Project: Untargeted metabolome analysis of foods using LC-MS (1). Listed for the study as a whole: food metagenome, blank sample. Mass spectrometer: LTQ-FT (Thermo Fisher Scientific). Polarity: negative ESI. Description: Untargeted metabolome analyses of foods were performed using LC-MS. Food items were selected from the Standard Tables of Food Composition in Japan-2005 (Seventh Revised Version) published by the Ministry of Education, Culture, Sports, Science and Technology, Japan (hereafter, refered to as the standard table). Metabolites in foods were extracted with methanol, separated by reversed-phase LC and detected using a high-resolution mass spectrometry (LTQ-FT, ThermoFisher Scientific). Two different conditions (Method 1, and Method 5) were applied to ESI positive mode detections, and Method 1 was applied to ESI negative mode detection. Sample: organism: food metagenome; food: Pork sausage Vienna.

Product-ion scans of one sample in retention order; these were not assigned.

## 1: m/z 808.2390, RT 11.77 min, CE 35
masses <- c(286.0743, 302.2872, 304.0161, 479.4510, 525.8606, 550.3382, 628.1200, 634.3564, 646.1871, 672.3018, 687.8558, 709.2451, 718.0620, 760.6952, 761.9643, 770.1541, 790.1309)
heights <- c(20, 16, 27, 10, 3, 13, 23, 3, 15, 43, 5, 10, 15, 5, 13, 6, 100)

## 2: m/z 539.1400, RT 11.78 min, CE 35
masses <- c(160.9779, 179.0130, 280.9351, 341.0873, 377.1470, 383.2337, 425.1279, 442.9453, 503.2321)
heights <- c(6, 3, 3, 7, 9, 7, 12, 8, 100)

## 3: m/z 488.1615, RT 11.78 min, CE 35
masses <- c(146.0290, 147.0258)
heights <- c(100, 81)

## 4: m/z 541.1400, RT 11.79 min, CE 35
masses <- c(160.9534, 179.0230, 280.8959, 340.9702, 342.0223, 378.3049, 379.2438, 383.2441, 425.0593, 426.1407, 443.0674, 444.0325, 503.2464, 504.2332, 505.2243)
heights <- c(7, 4, 3, 9, 2, 2, 8, 5, 10, 4, 5, 2, 100, 51, 16)

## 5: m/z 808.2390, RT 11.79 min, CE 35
masses <- c(285.9687, 302.1112, 303.9983, 446.0213, 466.1008, 527.1063, 548.8448, 583.5092, 628.2509, 646.2474, 666.2986, 672.1011, 730.1471, 760.9855, 770.1496, 772.1619, 789.9942, 790.6257)
heights <- c(23, 8, 43, 6, 10, 5, 10, 5, 21, 6, 3, 5, 4, 8, 6, 3, 100, 8)

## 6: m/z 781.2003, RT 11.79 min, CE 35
masses <- c(276.9714, 291.0660, 438.9855, 499.3350, 503.4659, 540.0222, 633.3515, 684.3042, 702.4144, 703.3115, 704.2476, 722.0588, 744.7521, 762.0662, 763.0919)
heights <- c(22, 24, 49, 17, 16, 24, 10, 7, 14, 20, 7, 22, 10, 29, 100)

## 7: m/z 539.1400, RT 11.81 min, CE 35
masses <- c(160.9241, 178.9528, 280.8809, 340.9294, 377.1641, 383.3410, 425.1091, 442.9590, 503.2028)
heights <- c(5, 3, 2, 4, 11, 3, 7, 4, 100)

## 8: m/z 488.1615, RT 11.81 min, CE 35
masses <- c(146.0515, 147.0092, 282.1099, 338.2414, 341.8041, 369.4474, 470.9654)
heights <- c(100, 41, 6, 4, 6, 3, 3)

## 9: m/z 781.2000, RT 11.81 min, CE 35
masses <- c(275.3031, 439.1002, 523.5077, 539.5292, 654.1733, 658.6298, 721.3268, 742.0671, 762.0372, 763.0419)
heights <- c(18, 91, 37, 48, 41, 9, 12, 42, 71, 100)

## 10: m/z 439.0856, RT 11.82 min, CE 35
masses <- c(130.8962, 160.9821, 179.0392, 220.9432, 259.0122, 263.0451, 277.1054, 280.8705, 305.0187, 341.0846, 360.7691, 378.7501, 379.3645, 421.1362)
heights <- c(4, 100, 34, 26, 31, 14, 25, 16, 3, 35, 2, 7, 12, 49)

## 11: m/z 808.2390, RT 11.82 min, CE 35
masses <- c(285.9611, 304.1625, 503.4062, 504.5712, 628.0690, 646.2650, 647.4290, 672.2083, 688.0150, 748.2689, 760.8854, 770.1934, 771.9885, 790.1550)
heights <- c(7, 49, 3, 7, 3, 6, 11, 20, 3, 3, 4, 3, 6, 100)

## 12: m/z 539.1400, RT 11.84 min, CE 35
masses <- c(161.0234, 178.9624, 281.0534, 341.0095, 377.2334, 383.2139, 425.0803, 443.0323, 503.2164)
heights <- c(4, 2, 2, 3, 13, 2, 4, 3, 100)

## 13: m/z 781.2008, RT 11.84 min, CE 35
masses <- c(259.0706, 438.7445, 665.5590, 667.2888, 682.1566, 721.2949, 722.2058, 742.5316, 745.1208, 759.8019)
heights <- c(13, 27, 5, 7, 8, 100, 5, 13, 6, 3)

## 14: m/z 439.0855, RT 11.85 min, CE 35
masses <- c(143.1713, 160.9796, 179.0200, 185.2212, 221.2130, 259.0479, 262.9337, 276.9577, 280.7339, 319.2325, 340.9485, 349.3132, 361.1319, 379.1514, 421.1836)
heights <- c(3, 100, 47, 2, 24, 58, 14, 80, 6, 3, 27, 7, 2, 48, 70)

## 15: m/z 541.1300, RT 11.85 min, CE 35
masses <- c(161.0160, 179.0195, 280.8516, 340.9673, 379.1604, 380.1570, 383.2496, 425.0184, 426.0323, 443.0231, 503.2237, 504.2323, 505.3027)
heights <- c(4, 3, 2, 4, 15, 2, 3, 6, 2, 4, 100, 61, 18)

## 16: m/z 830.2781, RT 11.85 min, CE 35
masses <- c(325.3694, 326.1004, 488.1906, 503.1723, 570.0535, 649.2350, 668.0421, 794.5936, 812.3636)
heights <- c(100, 6, 6, 11, 6, 7, 5, 4, 25)

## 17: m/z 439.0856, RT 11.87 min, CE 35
masses <- c(142.8569, 160.9008, 179.0451, 221.2630, 259.0333, 262.8099, 277.0374, 281.0236, 341.1247, 379.0466, 403.1369, 421.1190)
heights <- c(3, 64, 64, 6, 100, 5, 80, 13, 63, 15, 2, 74)

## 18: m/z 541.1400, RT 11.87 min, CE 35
masses <- c(161.0927, 340.9589, 379.1591, 425.1072, 443.0779, 503.2176, 504.2269, 505.1843)
heights <- c(3, 5, 14, 4, 2, 100, 50, 16)

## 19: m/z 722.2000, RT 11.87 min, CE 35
masses <- c(217.0764, 341.2518, 377.1018, 377.8331, 379.1066, 380.1906, 440.2336, 503.0206, 539.2978, 541.5330, 561.0833, 601.0463, 602.0511, 668.3858, 692.4170, 703.1277, 704.0871)
heights <- c(8, 7, 20, 3, 100, 40, 8, 4, 57, 5, 15, 8, 18, 2, 3, 38, 87)

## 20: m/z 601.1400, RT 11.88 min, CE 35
masses <- c(220.9522, 259.0549, 280.8270, 341.0006, 383.2062, 425.1781, 439.1598, 440.2251, 503.2805, 541.1988, 583.3392)
heights <- c(2, 8, 2, 4, 5, 7, 69, 8, 100, 4, 32)

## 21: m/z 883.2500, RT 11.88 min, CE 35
masses <- c(379.0856, 433.2296, 522.8094, 540.1580, 541.0486, 560.1727, 601.2598, 602.2843, 626.2975, 665.2465, 721.0489, 721.9270, 745.5115, 763.2681, 785.4656, 804.9207, 847.3607, 854.5535, 865.2900)
heights <- c(23, 3, 4, 13, 9, 4, 12, 21, 7, 5, 5, 2, 2, 29, 9, 10, 16, 3, 100)

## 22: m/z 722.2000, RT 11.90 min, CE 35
masses <- c(217.0510, 362.2537, 377.1759, 378.4302, 379.2138, 380.1407, 441.1298, 502.7963, 539.1712, 552.2700, 559.3029, 601.2063, 602.3591, 703.2078, 704.1822)
heights <- c(9, 4, 30, 2, 73, 45, 5, 6, 21, 7, 9, 25, 18, 13, 100)

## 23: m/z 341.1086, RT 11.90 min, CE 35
masses <- c(100.8791, 112.9405, 118.9463, 130.9723, 143.0368, 148.9106, 161.0051, 179.0021, 323.1021)
heights <- c(12, 21, 13, 10, 13, 4, 17, 100, 2)

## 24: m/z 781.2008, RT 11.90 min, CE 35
masses <- c(762.5433)
heights <- c(100)

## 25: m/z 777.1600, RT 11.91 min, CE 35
masses <- c(341.0244, 435.1976, 458.8257, 540.2764, 554.3751, 615.0998, 621.3546, 701.3636, 703.3506, 739.3100, 740.2750, 741.2047, 756.9652)
heights <- c(6, 30, 11, 20, 18, 19, 17, 67, 100, 17, 11, 53, 17)

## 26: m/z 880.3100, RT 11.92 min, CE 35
masses <- c(375.1691, 538.3397, 648.1627, 764.5579)
heights <- c(56, 100, 28, 10)

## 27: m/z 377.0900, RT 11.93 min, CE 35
masses <- c(161.0493, 214.9538, 341.2252)
heights <- c(5, 9, 100)

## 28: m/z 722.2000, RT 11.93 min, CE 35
masses <- c(217.2057, 244.1225, 377.2482, 378.2533, 379.1672, 380.3197, 391.3595, 439.0211, 539.4451, 558.9666, 561.0213, 575.3426, 660.0956, 683.9448, 686.2141, 703.1808, 703.9809, 704.5876)
heights <- c(25, 11, 26, 16, 100, 12, 11, 6, 70, 6, 7, 9, 9, 3, 16, 45, 86, 7)

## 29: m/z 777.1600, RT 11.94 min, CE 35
masses <- c(272.7563, 421.1403, 435.1971, 459.2493, 517.3422, 523.0676, 608.4582, 618.9584, 664.9265, 701.4233, 703.1796, 733.5143, 740.4337, 741.4131, 758.2604, 766.8586)
heights <- c(3, 8, 6, 8, 9, 12, 3, 9, 12, 23, 100, 8, 6, 12, 14, 14)

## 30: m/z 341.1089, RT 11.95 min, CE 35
masses <- c(100.8727, 112.9052, 118.9848, 125.0387, 130.9700, 143.0068, 149.0100, 160.9694, 179.0003)
heights <- c(6, 24, 12, 3, 6, 25, 3, 27, 100)
